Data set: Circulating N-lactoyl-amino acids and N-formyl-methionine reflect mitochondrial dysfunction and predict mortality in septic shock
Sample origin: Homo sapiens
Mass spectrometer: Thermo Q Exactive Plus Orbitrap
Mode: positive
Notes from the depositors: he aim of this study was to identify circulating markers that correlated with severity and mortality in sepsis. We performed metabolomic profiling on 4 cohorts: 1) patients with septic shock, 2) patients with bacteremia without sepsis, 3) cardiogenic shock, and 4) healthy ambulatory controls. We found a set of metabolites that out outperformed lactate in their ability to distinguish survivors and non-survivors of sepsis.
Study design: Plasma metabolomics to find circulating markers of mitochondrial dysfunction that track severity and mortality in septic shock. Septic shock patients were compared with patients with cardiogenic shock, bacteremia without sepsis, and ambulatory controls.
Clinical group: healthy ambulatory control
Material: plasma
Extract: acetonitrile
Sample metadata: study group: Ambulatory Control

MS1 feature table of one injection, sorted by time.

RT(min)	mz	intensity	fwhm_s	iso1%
6.69	354.030	7.3e5	10	-
6.69	166.026	7.0e5	6	-
6.69	146.044	5.0e5	6	-
6.69	627.127	4.9e5	6	-
6.69	328.081	4.8e5	7	-
6.69	74.060	4.1e5	17	-
6.69	376.064	3.8e5	8	-
6.69	77.800	3.8e5	5	-
6.69	73.399	2.9e5	6	-
6.69	73.524	2.0e5	9	-
6.69	70.065	1.9e5	5	-
6.69	102.052	1.7e5	8	-
6.71	349.054	8.4e5	7	-
6.71	665.074	7.9e5	6	21
6.71	331.547	6.7e5	7	-
6.71	175.031	5.7e5	7	-
6.71	369.001	3.8e5	10	-
6.71	310.071	3.5e5	6	-
6.71	390.082	3.3e5	7	-
6.71	82.759	3.1e5	8	-
6.71	826.099	3.1e5	6	-
6.71	187.041	2.2e5	5	-
6.71	176.055	2.0e5	10	-
6.71	292.738	1.8e5	9	-
6.71	140.001	1.8e5	9	-
6.73	661.583	7.7e5	5	-
6.73	292.935	6.6e5	9	-
6.73	293.061	5.8e5	9	-
6.73	293.159	3.4e5	12	-
6.73	125.986	1.8e5	7	-
6.73	72.081	1.3e5	50	-
6.73	72.044	9.8e4	18	-
6.75	293.037	5.3e5	9	-
6.75	83.060	5.0e5	15	-
6.75	339.035	4.8e5	12	-
6.75	507.055	4.1e5	8	-
6.75	192.032	2.2e5	15	-
6.75	85.076	2.0e5	15	-
6.77	307.113	3.5e5	12	-
6.77	113.071	1.9e5	15	-
